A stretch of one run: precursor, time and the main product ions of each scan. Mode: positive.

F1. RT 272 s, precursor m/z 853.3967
mass	RA
853.4003	0.63
844.9009	0.25
804.3770	0.16
794.8477	0.22
722.3389	0.28
721.8500	0.23
721.3445	0.17
695.8065	0.29
685.3113	0.32
648.8162	0.27
648.3092	0.26
647.8047	0.40
599.7739	0.26
599.2883	0.37
598.2910	0.17
412.1844	0.19
317.1776	0.22
266.1185	0.24
265.1173	0.92
237.1225	1.00
235.1192	0.42
229.1164	0.25
228.1335	0.25
207.1243	0.24
200.1003	0.19
183.1127	0.18
120.0793	0.47
110.0700	0.28

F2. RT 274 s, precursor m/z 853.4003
mass	RA
853.4058	0.58
794.8874	0.27
794.8531	0.17
721.8371	0.16
721.3343	0.20
648.8063	0.28
648.3156	0.22
647.8077	0.22
638.7983	0.21
599.7917	0.17
599.2822	0.38
590.7738	0.25
481.2205	0.22
476.7232	0.22
412.1931	0.22
400.1673	0.16
300.1485	0.17
287.1354	0.20
265.1169	0.98
246.1453	0.22
238.1218	0.27
237.1230	1.00
236.1251	0.15
235.1178	0.32
186.1279	0.16
166.0622	0.16
138.0677	0.15
120.0815	0.35

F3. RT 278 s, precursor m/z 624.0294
mass	RA
624.0339	0.03
622.0284	1.00
558.0154	0.04
540.0046	0.12
477.9879	0.05
475.9933	0.03
455.9856	0.02
415.9707	0.02
413.9763	0.02
393.9696	0.04

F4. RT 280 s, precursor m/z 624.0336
mass	RA
624.0317	0.03
622.0285	1.00
558.0162	0.04
540.0053	0.11
477.9881	0.05
475.9927	0.03
455.9852	0.03
415.9725	0.02
413.9760	0.02
393.9696	0.03

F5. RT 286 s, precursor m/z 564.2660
mass	RA
528.3442	0.12
511.2198	0.16
498.2144	0.13
462.2086	0.17
428.2292	0.16
400.1564	0.16
399.2247	0.13
365.1707	0.14
350.2286	0.15
297.0971	0.12
285.1288	0.41
283.1566	0.13
238.1233	0.22
237.1237	1.00
236.1220	0.12
235.1187	0.40
223.2689	0.12
208.1227	0.17
207.1216	0.27
194.0988	0.16
174.0895	0.17
166.0610	0.13
155.0841	0.15
136.0779	0.23
129.0994	0.17
120.0801	0.26
118.0656	0.12
115.0916	0.12

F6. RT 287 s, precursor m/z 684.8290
mass	RA
682.8602	0.15
671.3555	0.14
660.3091	0.15
644.8133	0.21
643.9926	0.18
640.0413	0.15
623.0328	0.31
622.0222	1.00
552.4881	0.17
543.0975	0.15
413.9763	0.23
412.1440	0.14
373.1898	0.14
351.1992	0.14
322.1667	0.14
279.1408	0.17
237.1298	0.21
230.0796	0.22
212.0998	0.15
202.1301	0.16
201.1223	0.20
185.1598	0.19
185.1277	0.20
183.1127	0.14
157.1296	0.20
155.0815	0.21
120.0802	0.18
110.0696	0.29

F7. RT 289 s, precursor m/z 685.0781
mass	RA
623.0327	0.33
622.0351	1.00
589.6030	0.14
580.2939	0.15
563.7298	0.19
558.0313	0.14
552.1513	0.17
526.9810	0.14
525.5200	0.16
523.8151	0.16
453.2118	0.14
413.7010	0.18
407.7115	0.15
344.1337	0.16
306.1424	0.14
298.1478	0.20
291.9363	0.14
257.1344	0.18
235.1334	0.14
233.1448	0.16
227.1024	0.14
159.0763	0.19
157.1322	0.36
150.0481	0.14
129.1083	0.23
120.0826	0.21
110.0681	0.31
102.0590	0.14

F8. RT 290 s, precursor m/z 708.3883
mass	RA
708.3950	0.12
611.3431	0.11
593.3186	0.10
509.2741	0.19
499.2549	0.11
498.2533	0.19
484.2761	0.12
419.2191	0.12
410.2079	0.11
401.2204	0.15
397.2044	0.12
357.2103	0.10
332.1958	0.27
316.1626	0.11
310.1724	0.20
270.1415	0.15
262.1638	0.13
261.1596	0.74
234.1678	0.20
233.1642	1.00
216.1333	0.20
215.1441	0.10
201.1228	0.10
187.1058	0.10
187.0665	0.10
129.1010	0.34
120.0788	1.00
110.0723	0.22

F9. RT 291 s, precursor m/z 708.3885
mass	RA
694.3890	0.11
611.3359	0.24
527.2802	0.19
500.2835	0.14
430.2790	0.11
428.2062	0.13
419.2305	0.12
401.2313	0.13
397.2048	0.18
383.2258	0.12
332.1963	0.15
317.1912	0.13
316.1676	0.14
310.1697	0.15
288.1597	0.11
270.1443	0.22
261.1598	0.58
240.1270	0.14
234.1666	0.28
233.1645	1.00
216.1351	0.32
211.1395	0.11
198.1203	0.11
187.1071	0.15
167.1147	0.10
159.1128	0.20
129.1024	0.58
120.0803	0.75

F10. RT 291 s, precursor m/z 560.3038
mass	RA
560.3066	1.00
553.7754	0.14
531.7154	0.15
513.2249	0.14
510.2618	0.14
496.8905	0.16
487.2003	0.14
416.6533	0.15
382.1374	0.27
374.2535	0.14
340.2057	0.16
286.1336	0.17
263.1015	0.18
248.1257	0.14
235.1062	0.21
213.0844	0.15
201.1192	0.19
192.0914	0.14
188.0725	0.22
187.0795	0.16
176.0690	0.18
169.0654	0.15
167.0925	0.15
141.8760	0.15
129.1030	0.30
120.0803	0.29
104.0513	0.15
102.0552	0.30

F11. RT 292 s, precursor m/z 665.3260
mass	RA
659.8542	0.14
623.0423	0.19
622.0293	1.00
603.0121	0.13
602.0244	0.26
601.3706	0.14
580.3372	0.12
577.3588	0.13
561.3083	0.14
544.2902	0.15
494.2367	0.14
454.2674	0.13
432.7177	0.14
323.1713	0.13
260.1880	0.13
255.1127	0.13
251.1539	0.20
245.1875	0.19
217.0793	0.14
209.1117	0.12
200.1853	0.16
200.1431	0.21
148.1186	0.13
137.0774	0.14
129.0998	0.19
120.0794	0.34
116.0908	0.14
110.0686	0.16

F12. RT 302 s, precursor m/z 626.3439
mass	RA
626.3431	0.10
624.0331	0.37
623.0308	1.00
622.0306	0.08
604.3172	0.04
585.2859	0.03
580.2797	0.04
560.0108	0.06
542.0082	0.07
541.0079	0.09
488.7347	0.03
478.9920	0.19
456.9726	0.03
416.9695	0.04
415.9681	0.03
414.9646	0.03
413.9789	0.04
394.9777	0.04
391.9864	0.03
373.9652	0.04
292.9287	0.03
290.9273	0.03
289.9410	0.03
270.9357	0.03
213.0894	0.06
200.1346	0.05
159.0031	0.03
110.0723	0.03

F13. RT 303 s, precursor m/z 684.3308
mass	RA
679.3275	0.15
654.5531	0.11
629.2504	0.11
622.0291	1.00
616.7487	0.11
599.8072	0.11
582.9098	0.11
552.2636	0.11
540.0004	0.26
501.1808	0.11
393.2269	0.12
330.1344	0.13
322.6706	0.13
314.2040	0.11
307.9035	0.11
295.8772	0.11
268.1616	0.12
242.1523	0.11
201.1255	0.19
191.0749	0.18
187.1004	0.13
158.0959	0.13
157.1389	0.11
146.1235	0.11
129.1066	0.16
120.0770	0.32
110.0690	0.11
103.0590	0.10

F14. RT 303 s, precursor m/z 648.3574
mass	RA
648.3558	1.00
646.2667	0.12
623.0484	0.11
611.3159	0.12
605.3303	0.18
522.7498	0.12
495.3788	0.11
456.1698	0.12
444.5258	0.13
431.7206	0.11
398.1796	0.12
377.1467	0.11
375.8221	0.12
371.2142	0.11
357.1771	0.18
348.8274	0.13
344.1659	0.14
320.1907	0.12
279.1208	0.11
245.0768	0.14
188.1590	0.12
141.0972	0.11
136.0714	0.11
131.1215	0.11
129.1011	0.15
115.0861	0.11
110.0702	0.18
104.0494	0.12

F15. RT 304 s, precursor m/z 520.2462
mass	RA
502.2958	0.16
498.1983	0.17
400.1529	0.23
382.1873	0.47
371.1798	0.16
364.1735	0.18
311.1399	0.18
285.1298	0.21
283.1352	0.23
269.1305	0.17
265.1130	0.32
257.1394	0.18
240.1158	0.17
238.1319	0.24
237.1215	0.89
236.1244	0.20
235.1159	0.72
226.1540	0.17
224.1025	0.19
208.1332	0.15
207.1208	0.23
192.0985	0.44
166.0591	0.19
136.0739	1.00
129.0997	0.18
120.0780	0.45
111.0714	0.21
110.0732	0.32

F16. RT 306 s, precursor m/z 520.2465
mass	RA
513.7116	0.17
447.1273	0.19
417.9260	0.17
382.1851	0.23
382.1590	0.16
364.1761	0.16
328.1637	0.15
323.1607	0.15
285.1314	0.28
283.1488	0.21
265.1219	0.42
257.1385	0.29
240.1178	0.15
238.1280	0.25
237.1206	1.00
235.1198	0.33
218.1365	0.17
212.1260	0.14
207.1261	0.23
192.0995	0.31
182.0774	0.15
166.0566	0.25
136.0745	0.39
129.1008	0.16
120.0800	0.32
119.0473	0.14
110.0712	0.69
101.0698	0.15

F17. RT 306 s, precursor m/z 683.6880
mass	RA
665.6494	0.13
656.3610	0.17
624.2979	0.15
623.0347	0.18
622.0263	1.00
616.9814	0.13
558.6008	0.12
540.0076	0.25
504.2736	0.12
497.5964	0.14
476.2108	0.16
454.2423	0.13
404.2072	0.13
388.1408	0.14
304.1227	0.13
297.1523	0.20
283.1536	0.12
228.1397	0.12
221.1301	0.16
213.0834	0.19
187.1177	0.14
171.1127	0.18
136.0765	0.13
129.1039	0.17
120.0831	0.51
110.0666	0.26
102.0565	0.20
44.9573	0.15

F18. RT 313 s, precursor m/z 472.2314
mass	RA
461.2243	0.27
349.1426	0.13
348.1940	0.23
330.1783	0.61
319.1723	0.21
318.1687	0.12
300.1544	0.16
282.1437	0.31
280.1146	0.14
279.1147	0.49
262.1694	0.11
261.1573	0.15
252.1242	0.20
251.1196	0.92
233.1601	0.23
231.0998	0.14
221.1142	0.26
206.1001	0.62
203.1044	0.17
201.1097	0.12
199.1044	0.20
181.0988	0.16
171.1117	0.49
153.1015	0.15
132.0790	0.21
120.0799	1.00
104.0526	0.15
103.0530	0.14

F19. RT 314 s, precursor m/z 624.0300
mass	RA
624.0325	0.03
622.0284	1.00
558.0147	0.04
540.0044	0.11
477.9876	0.05
475.9929	0.02
455.9840	0.03
413.9770	0.02
393.9683	0.03

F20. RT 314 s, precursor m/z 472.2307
mass	RA
392.1953	0.22
381.1611	0.21
348.1843	0.25
331.2027	0.18
330.1769	0.35
300.1579	0.31
280.1214	0.29
279.1137	0.54
271.1750	0.19
262.1645	0.23
261.1578	0.19
252.1190	0.29
251.1205	1.00
234.1670	0.21
233.1639	0.27
207.1098	0.40
206.0976	0.64
201.1206	0.51
201.1038	0.26
199.1060	0.31
185.0926	0.19
177.1139	0.20
171.1145	0.35
159.0759	0.19
155.1172	0.20
132.0782	0.30
120.0792	0.81
102.0546	0.34

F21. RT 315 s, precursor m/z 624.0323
mass	RA
624.0338	0.03
622.0287	1.00
558.0139	0.04
540.0058	0.11
477.9874	0.05
475.9934	0.03
455.9862	0.02
393.9705	0.03

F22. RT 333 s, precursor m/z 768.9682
mass	RA
733.4462	0.14
632.3405	0.12
480.2864	0.14
373.1880	0.16
373.1621	0.13
372.1811	0.12
282.1093	0.13
272.1229	0.13
260.1034	0.47
257.1898	0.14
244.0928	0.15
240.1330	0.22
240.0933	0.14
225.1237	0.14
215.1377	0.15
201.1239	0.14
197.1237	0.14
187.1431	0.38
186.1198	0.21
183.1094	0.14
181.0942	0.12
159.0928	0.13
157.0968	0.13
136.0753	0.30
129.1000	1.00
120.0785	0.33
104.0495	0.15
102.0528	0.15

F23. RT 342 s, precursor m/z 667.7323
mass	RA
651.8477	0.11
637.2958	0.10
624.0311	0.21
623.0271	0.15
622.0271	1.00
616.9816	0.10
567.9391	0.12
551.8246	0.11
551.2918	0.11
540.0084	0.12
534.2894	0.11
508.2592	0.11
478.2544	0.13
468.2274	0.11
438.2294	0.11
334.7220	0.11
295.1385	0.10
284.1479	0.13
239.1485	0.12
204.0647	0.10
201.0876	0.15
186.1281	0.11
177.1090	0.22
171.0745	0.15
159.0863	0.13
129.1017	0.18
120.0785	0.12
119.0517	0.16

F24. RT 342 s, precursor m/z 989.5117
mass	RA
989.5131	0.71
939.4657	0.23
845.4894	0.23
783.9172	0.31
677.3893	0.26
676.3453	0.23
634.8213	0.26
594.3040	0.27
593.8271	0.67
593.3106	1.00
584.3015	0.26
556.2891	0.22
482.2408	0.22
428.2149	0.37
415.2180	0.23
414.2412	0.34
359.1531	0.28
358.1810	0.26
357.1769	0.32
340.1638	0.24
258.1080	0.24
240.0957	0.37
212.1042	0.23
201.1233	0.32
187.1022	0.28
173.1270	0.44
173.0898	0.22
129.1014	0.47

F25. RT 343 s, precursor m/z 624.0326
mass	RA
624.0319	0.03
622.0286	1.00
558.0130	0.06
540.0043	0.12
477.9884	0.07
475.9916	0.03
455.9862	0.03
415.9709	0.02
413.9768	0.02
393.9711	0.03

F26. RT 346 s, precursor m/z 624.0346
mass	RA
624.0305	0.02
622.0289	1.00
558.0153	0.04
540.0056	0.12
477.9880	0.05
475.9908	0.03
455.9872	0.03
415.9727	0.03
413.9776	0.02
393.9699	0.03

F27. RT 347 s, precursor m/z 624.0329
mass	RA
624.0326	0.03
622.0287	1.00
558.0147	0.05
541.0067	0.02
540.0056	0.12
477.9892	0.05
475.9919	0.03
455.9868	0.03
415.9717	0.02
413.9750	0.03
393.9706	0.03

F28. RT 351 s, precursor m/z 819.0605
mass	RA
813.3880	0.09
807.3740	0.12
747.8187	0.10
623.2941	0.12
465.2331	0.28
436.2305	0.22
408.2335	0.15
365.1872	0.17
337.1972	0.24
320.1738	0.14
319.1671	0.23
318.1645	1.00
301.1572	0.10
300.1558	0.18
282.1427	0.17
256.1288	0.09
248.1168	0.09
221.1127	0.18
213.0878	0.10
210.1084	0.09
209.1039	0.17
200.1111	0.14
199.1067	0.36
185.0916	0.10
181.1052	0.12
171.1099	0.41
120.0799	0.35
110.0705	0.16

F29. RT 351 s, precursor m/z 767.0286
mass	RA
668.9011	0.22
649.3381	0.21
558.3093	0.19
476.7756	0.20
466.2023	0.28
448.2192	0.20
318.1630	0.67
297.1487	0.19
282.1818	0.22
260.1065	0.24
258.1038	0.22
244.0928	0.21
242.1494	0.28
215.1390	0.28
210.1097	0.27
209.1011	1.00
199.1027	0.30
189.0967	0.22
187.1416	0.38
181.1087	0.21
167.0798	0.20
166.0578	0.23
159.0894	0.23
136.0749	0.44
129.1025	0.55
120.0803	0.72
110.0687	0.34
102.0529	0.45

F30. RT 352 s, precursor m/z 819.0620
mass	RA
812.7340	0.05
807.0482	0.07
622.2944	0.07
493.2479	0.06
465.2321	0.19
448.2237	0.05
436.2277	0.17
408.2310	0.18
366.1916	0.05
365.1919	0.36
337.1978	0.27
337.1593	0.06
319.1667	0.24
318.1646	1.00
300.1545	0.20
282.1442	0.21
266.1270	0.08
245.1271	0.06
221.1132	0.16
209.1029	0.13
203.1029	0.09
199.1067	0.44
185.0918	0.08
181.1021	0.07
171.1123	0.34
136.0756	0.10
120.0795	0.32
110.0702	0.21

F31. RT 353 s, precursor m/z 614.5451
mass	RA
551.2171	0.25
481.2492	0.23
438.2105	0.19
349.1697	0.22
337.1950	0.26
318.1617	0.35
221.1401	0.24
221.1154	0.27
213.0818	0.24
212.1348	0.24
210.1136	0.30
209.1037	0.40
201.0891	0.21
199.1054	0.25
177.1111	0.46
175.0868	0.20
173.0860	0.30
171.1105	0.20
147.0960	0.20
144.0784	0.36
136.0744	0.34
133.0838	1.00
131.0633	0.30
129.1029	0.37
124.0835	0.29
120.0783	0.49
110.0721	0.25
102.0612	0.26

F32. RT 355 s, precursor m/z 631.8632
mass	RA
629.8115	0.16
623.3032	0.21
551.3151	0.14
529.9509	0.15
479.1601	0.16
449.5041	0.14
444.2284	0.14
419.2536	0.16
389.8799	0.14
318.1146	0.15
315.1505	0.15
296.0431	0.16
235.1132	0.21
232.1251	0.15
181.1067	0.14
177.1116	0.80
166.0868	0.28
155.0967	0.22
146.0918	0.38
144.0782	0.32
137.0464	0.14
134.0907	0.21
133.0869	1.00
132.0850	0.15
122.0629	0.14
110.0694	0.21
102.0674	0.40
102.0522	0.25

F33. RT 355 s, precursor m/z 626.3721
mass	RA
624.0315	0.33
623.0298	1.00
622.2806	0.05
615.2888	0.04
547.2524	0.05
542.0143	0.05
541.0002	0.10
478.9934	0.04
476.9873	0.05
393.9770	0.06
337.2004	0.05
333.9568	0.05
322.0365	0.05
266.1230	0.04
231.1007	0.04
209.1021	0.08
192.0879	0.06
181.1056	0.09
177.1125	0.06
175.0880	0.04
173.0938	0.05
166.0889	0.06
164.0785	0.04
136.0748	0.13
133.0859	0.08
124.0800	0.06
120.0816	0.09
110.0706	0.08

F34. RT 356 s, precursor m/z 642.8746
mass	RA
622.0267	0.20
619.9388	0.22
611.3129	0.23
603.0059	0.28
602.0183	0.40
499.1427	0.20
379.1789	0.29
334.9622	0.22
323.1823	0.20
265.1736	0.32
248.1572	0.28
225.1309	0.36
221.1332	0.86
212.1376	0.23
188.1024	0.50
177.1114	0.82
166.0893	0.78
155.0960	0.31
148.0558	0.20
146.0915	0.67
144.0738	0.57
135.1034	0.22
133.0850	1.00
131.0571	0.35
129.0998	0.30
129.0638	0.20
124.0791	0.53
102.0666	0.66

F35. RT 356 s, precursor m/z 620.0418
mass	RA
558.0136	0.28
541.0049	0.09
540.0056	1.00
493.9977	0.03
478.9926	0.05
477.9883	0.34
475.9909	0.21
457.9803	0.06
455.9862	0.21
415.9711	0.16
414.9574	0.04
413.9755	0.11
395.9649	0.05
393.9700	0.19
353.9505	0.05
351.9609	0.08
333.9514	0.04
331.9517	0.08
329.9589	0.07
292.9255	0.04
291.9377	0.06
290.9254	0.07
289.9436	0.06
287.9455	0.05
269.9370	0.04
267.9426	0.03
125.9925	0.04
110.0711	0.04

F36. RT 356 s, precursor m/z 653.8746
mass	RA
613.3254	0.20
575.3000	0.24
525.2842	0.25
450.2433	0.18
393.2065	0.29
357.2037	0.21
276.1498	0.20
254.1383	0.22
221.1369	0.21
210.1123	0.29
209.0983	0.21
199.1241	0.20
197.1298	0.23
188.1026	0.52
187.1523	0.18
177.1124	0.88
174.0725	0.37
166.0903	0.48
155.0972	0.52
146.0938	0.44
144.0775	0.50
139.0316	0.28
133.0851	1.00
131.0644	0.23
129.1025	0.37
124.0791	0.53
120.0793	0.28
102.0668	0.60

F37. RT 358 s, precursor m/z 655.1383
mass	RA
653.5993	0.24
620.6154	0.17
530.3998	0.15
473.7818	0.15
447.3967	0.15
393.2129	0.19
305.1545	0.15
232.1339	0.18
226.1211	0.26
221.1396	0.17
212.1319	0.24
199.1197	0.33
190.0942	0.14
188.1000	0.32
178.1140	0.33
177.1108	0.81
174.0698	0.19
166.0875	0.47
155.0995	0.26
154.0607	0.14
146.0937	0.25
144.0746	0.20
143.0710	0.22
134.0836	0.14
133.0850	0.98
131.0672	0.21
124.0792	1.00
102.0659	0.38

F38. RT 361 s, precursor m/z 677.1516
mass	RA
670.8508	0.15
655.9954	0.12
583.3812	0.12
492.9592	0.16
451.2864	0.11
353.8152	0.11
309.1948	0.13
232.1279	0.11
221.1339	0.15
212.1434	0.14
210.1129	0.14
199.1241	0.19
191.7690	0.12
188.0991	0.16
178.1118	0.22
177.1109	0.69
166.0878	0.21
155.0984	0.18
146.0923	0.25
144.0777	0.43
136.0733	0.14
133.0848	1.00
132.0762	0.16
131.0545	0.11
124.0808	0.42
120.0791	0.15
110.0699	0.20
102.0692	0.39

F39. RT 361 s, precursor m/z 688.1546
mass	RA
686.3771	0.14
622.0276	0.16
602.0233	0.17
539.9986	0.20
519.9901	0.14
472.2668	0.12
337.1696	0.12
265.1606	0.18
232.1247	0.15
221.1380	0.25
210.1206	0.14
188.1022	0.14
187.1093	0.12
179.1169	0.11
177.1109	0.83
175.0900	0.18
166.0867	0.33
146.0909	0.37
144.0766	0.26
133.0860	1.00
131.0692	0.25
129.1025	0.28
124.0790	0.63
115.0703	0.12
114.0542	0.18
113.0650	0.11
110.0730	0.13
102.0663	0.31

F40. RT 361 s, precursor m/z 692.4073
mass	RA
689.0400	0.22
684.3774	0.25
602.0217	0.24
582.0244	0.42
540.0098	0.41
477.9844	0.22
463.2596	0.22
441.2312	0.29
437.2342	0.25
349.1890	0.22
309.1888	0.29
243.1212	0.33
228.0826	0.21
221.1377	0.23
219.1222	0.22
188.1017	0.33
177.1095	0.85
168.1056	0.30
155.0988	0.26
152.0629	0.25
146.0904	0.66
144.0763	1.00
134.0918	0.39
133.0854	0.90
129.1022	0.26
124.0788	0.56
120.0764	0.28
102.0669	0.49

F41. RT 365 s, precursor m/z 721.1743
mass	RA
719.6597	0.15
719.4026	0.14
581.3185	0.11
569.3025	0.15
494.2622	0.11
309.1894	0.11
254.1440	0.20
243.1253	0.13
221.1395	0.24
210.1153	0.23
199.1253	0.13
188.0999	0.13
177.1109	0.58
175.0898	0.13
166.0893	0.26
160.0455	0.12
157.0842	0.10
155.0993	0.24
146.0908	0.65
144.0761	0.48
136.0728	0.15
134.0862	0.12
133.0850	1.00
131.0646	0.18
129.0999	0.15
124.0801	0.41
102.0668	0.44
89.0570	0.14

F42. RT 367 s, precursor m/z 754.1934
mass	RA
752.4160	0.15
622.0264	0.14
349.1885	0.18
232.1285	0.21
221.1346	0.30
219.1241	0.12
218.1041	0.14
195.1212	0.17
188.1040	0.28
178.1167	0.12
177.1104	0.76
175.0908	0.16
174.0736	0.15
168.1023	0.18
166.0889	0.46
157.0838	0.18
155.0987	0.29
146.0916	0.27
144.0753	0.50
137.0635	0.14
133.0866	1.00
131.0641	0.16
129.1019	0.12
124.0805	0.29
120.0834	0.15
117.0894	0.15
113.0590	0.20
102.0684	0.37

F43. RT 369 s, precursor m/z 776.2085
mass	RA
774.4360	0.26
424.2031	0.12
349.1838	0.11
315.1717	0.12
265.1581	0.11
254.1430	0.16
245.1360	0.13
240.1140	0.11
221.1359	0.18
204.0701	0.11
199.1227	0.14
192.1017	0.14
188.1011	0.28
177.1109	0.80
168.1094	0.12
166.0897	0.51
161.1128	0.13
155.0966	0.27
152.0551	0.13
146.0940	0.25
144.0762	0.37
143.0696	0.10
137.0621	0.14
136.0704	0.15
133.0858	1.00
131.0693	0.12
124.0792	0.39
102.0662	0.27

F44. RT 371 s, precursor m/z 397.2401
mass	RA
393.9684	0.71
349.9673	0.48
333.9613	0.49
327.9907	0.57
313.2036	0.69
295.9801	0.43
294.8615	0.50
269.9932	0.43
267.9109	0.43
265.9566	0.50
262.0858	0.43
252.9305	0.43
250.8387	0.48
249.8814	0.42
241.1075	0.50
226.9599	0.42
204.8900	0.43
196.0814	0.43
186.9653	0.48
176.9418	0.52
170.9963	0.48
168.0010	0.50
163.0262	0.47
156.9545	0.46
147.9516	0.43
145.0226	0.45
140.8964	0.48
115.9603	1.00

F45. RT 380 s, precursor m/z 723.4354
mass	RA
721.8109	0.14
622.0230	0.14
393.2114	0.18
331.1730	0.14
243.1216	0.17
237.1368	0.17
233.0704	0.19
232.1272	0.16
221.1355	0.31
210.1144	0.63
204.7701	0.15
196.0831	0.19
192.0935	0.18
188.1051	0.48
177.1118	0.61
175.0855	0.18
168.1032	0.21
166.0886	0.58
155.0962	0.16
152.0590	0.16
146.0941	0.50
144.0757	0.60
137.0653	0.16
133.0846	1.00
131.0641	0.15
124.0804	0.31
115.0703	0.14
102.0671	0.41

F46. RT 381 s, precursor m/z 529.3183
mass	RA
437.2355	0.25
393.2086	0.20
350.1707	0.32
315.1624	0.22
277.0966	0.28
233.0687	0.48
221.1374	0.26
218.1006	0.24
210.1102	0.17
177.1106	0.61
175.0854	0.24
174.0710	0.29
168.1052	0.22
166.0869	0.34
163.0225	0.17
161.0640	0.17
161.0473	0.18
152.0596	0.40
146.0920	0.54
145.0139	0.24
144.0763	0.51
138.0297	0.29
137.0625	0.41
133.0842	1.00
131.0591	0.32
124.0800	0.66
111.0407	0.21
102.0659	0.42

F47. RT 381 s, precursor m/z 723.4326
mass	RA
721.3965	0.22
714.3877	0.20
701.3862	0.20
375.1949	0.26
276.1552	0.21
232.1378	0.24
221.1385	0.21
210.1154	0.35
204.0730	0.29
199.1276	0.24
199.0868	0.20
193.1073	0.33
189.0456	0.20
188.1029	0.28
177.1124	1.00
175.0898	0.22
171.1082	0.21
166.0894	0.38
161.0804	0.28
159.1017	0.26
146.0933	0.48
144.0759	0.42
133.0856	0.75
131.0695	0.24
129.1020	0.31
124.0810	0.32
122.0607	0.22
102.0665	0.78

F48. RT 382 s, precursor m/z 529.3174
mass	RA
526.2762	0.17
481.2532	0.21
469.7487	0.17
393.2030	0.23
321.1196	0.18
317.1674	0.17
284.1395	0.24
240.1110	0.15
233.0690	0.60
227.0999	0.23
221.1400	0.24
219.1151	0.15
210.1099	0.26
196.0880	0.31
177.1105	0.62
174.0715	0.37
166.0906	0.27
152.0568	0.18
146.0919	0.21
146.0689	0.16
145.0164	0.15
144.0752	0.43
137.0572	0.16
134.0904	0.17
133.0858	1.00
131.0562	0.28
124.0804	0.33
102.0678	0.48

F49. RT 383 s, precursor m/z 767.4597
mass	RA
733.4333	0.22
551.3022	0.26
394.2065	0.26
375.2029	0.27
331.1461	0.22
298.1541	0.21
287.1433	0.24
265.1405	0.31
259.1067	0.33
232.1312	0.59
229.1226	0.22
221.1391	0.31
210.1142	0.47
196.0859	0.21
188.1024	0.28
177.1123	0.79
175.0951	0.29
166.0881	0.86
160.0423	0.21
146.0914	0.62
144.0773	0.60
137.0592	0.21
133.0858	1.00
129.1021	0.24
124.0809	0.28
120.0780	0.31
102.0674	0.27
101.0705	0.22

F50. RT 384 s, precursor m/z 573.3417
mass	RA
569.3113	0.19
525.2811	0.24
437.2339	0.24
337.1776	0.18
331.1687	0.21
277.0979	0.38
233.0675	0.25
232.1267	0.19
221.1374	0.31
210.1138	0.27
207.0157	0.21
196.0869	0.34
189.0459	0.30
188.1016	0.30
183.0583	0.17
177.1113	1.00
174.0701	0.21
166.0873	0.18
152.0590	0.18
146.0918	0.55
144.0759	0.61
139.0463	0.23
139.0287	0.26
137.0635	0.23
133.0855	0.96
131.0600	0.22
124.0800	0.55
102.0664	0.59

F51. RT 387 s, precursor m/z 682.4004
mass	RA
622.0301	0.48
569.3022	0.12
541.2119	0.12
342.1873	0.13
254.1443	0.14
243.1241	0.23
233.0697	0.12
232.1278	0.19
229.1207	0.14
221.1359	0.31
199.0974	0.16
177.1117	0.81
175.0850	0.18
174.0676	0.14
169.0836	0.12
166.0908	0.28
155.0975	0.15
152.0552	0.12
146.0939	0.36
146.0670	0.13
144.0758	0.31
137.0587	0.13
133.0858	1.00
124.0794	0.33
120.0788	0.14
117.0899	0.12
115.0510	0.14
102.0667	0.46

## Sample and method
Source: Homo sapiens
Instrument: maXis
Preparation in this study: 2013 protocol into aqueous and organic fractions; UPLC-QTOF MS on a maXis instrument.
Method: aqueous extract, maXis
Material: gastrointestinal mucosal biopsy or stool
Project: Human dataset
Keywords: Human, Gastrointestinal tract
Accession: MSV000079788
